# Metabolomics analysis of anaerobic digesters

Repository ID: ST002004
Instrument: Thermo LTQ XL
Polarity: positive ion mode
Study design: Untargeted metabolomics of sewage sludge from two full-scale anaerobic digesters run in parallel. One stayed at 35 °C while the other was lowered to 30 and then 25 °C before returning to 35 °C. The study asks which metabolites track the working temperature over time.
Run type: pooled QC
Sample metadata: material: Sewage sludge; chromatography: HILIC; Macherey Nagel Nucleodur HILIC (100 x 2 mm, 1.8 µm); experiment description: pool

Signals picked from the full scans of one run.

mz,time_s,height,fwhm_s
164.920,674,2.6e4,18
308.112,674,2.4e4,22
388.036,674,2.0e4,12
269.099,674,1.3e4,10
453.082,676,3.1e4,16
508.990,676,2.9e4,19
565.623,676,2.8e4,17
268.977,676,1.9e4,23
237.944,676,1.7e4,13
64.023,676,1.9e4,10
451.149,677,6.0e4,24
524.622,677,4.4e4,18
121.974,677,3.6e4,7
330.060,677,2.8e4,36
577.090,677,1.9e4,10
106.086,677,1.8e4,15
262.091,677,1.3e4,9
453.084,678,3.5e4,11
495.087,678,2.7e4,24
412.582,678,2.1e4,12
186.958,678,1.5e4,9
331.081,680,1.1e5,17
279.159,680,2.3e4,19
81.987,680,2.0e4,30
268.099,681,4.2e4,11
105.007,681,3.9e4,14
360.924,681,3.6e4,41
308.078,681,2.6e4,9
412.059,681,1.4e4,12
390.099,682,3.0e5,37
597.173,682,9.0e4,25
443.629,682,4.1e4,10
453.136,682,2.9e4,49
587.181,682,2.4e4,8
451.615,682,2.0e4,13
214.084,682,1.5e4,10
105.042,682,1.9e5,16
463.625,682,1.1e5,11
484.123,682,4.9e4,6
615.184,682,4.0e4,15
286.970,682,2.6e4,13
187.004,682,2.5e4,5
186.976,682,1.8e4,10
596.200,682,1.6e4,6
308.090,683,1.3e5,10
262.981,683,1.0e5,60
330.071,683,3.0e4,9
442.927,683,2.2e4,13
637.167,683,2.0e4,8
164.947,683,1.9e4,4
270.094,683,1.8e4,8
158.012,683,1.6e4,8
65.012,683,1.3e4,14
325.072,684,5.5e4,19
330.063,684,2.9e4,7
62.981,684,2.6e4,20
238.952,684,1.3e4,7
452.635,685,7.1e4,17
82.026,685,5.2e4,29
413.086,685,2.2e4,11
483.622,686,6.6e4,26
308.109,686,2.9e4,16
471.612,686,2.2e4,15
454.135,686,1.7e4,8
308.103,687,8.3e4,30
286.106,687,4.2e4,18
269.005,687,2.4e4,16
268.992,687,2.1e4,9
594.169,687,1.8e4,8
277.921,687,1.4e4,8
186.978,687,9.6e3,9
286.120,688,6.0e4,11
308.088,688,5.9e4,25
308.079,688,2.0e4,10
194.740,688,1.2e4,5
151.096,688,1.1e4,12
586.182,689,3.6e4,13
204.141,689,2.3e4,19
203.972,689,1.9e4,18
148.060,689,3.5e4,17
366.054,689,3.3e4,52
308.080,689,2.9e4,6
286.099,689,2.2e4,8
165.109,690,6.6e4,28
310.099,690,5.1e4,17
198.185,690,2.7e4,41
308.253,690,1.3e4,35
594.204,691,8.9e4,17
278.921,691,6.5e4,24
389.213,691,2.0e4,17
388.036,691,1.8e4,20
452.637,692,3.2e4,10
308.113,692,2.7e4,21
286.127,692,1.9e4,6
64.008,692,1.9e4,5
64.023,692,1.7e4,8
308.018,692,1.4e4,10
60.044,693,3.1e5,9
73.707,693,1.0e4,7
458.639,694,1.8e4,12
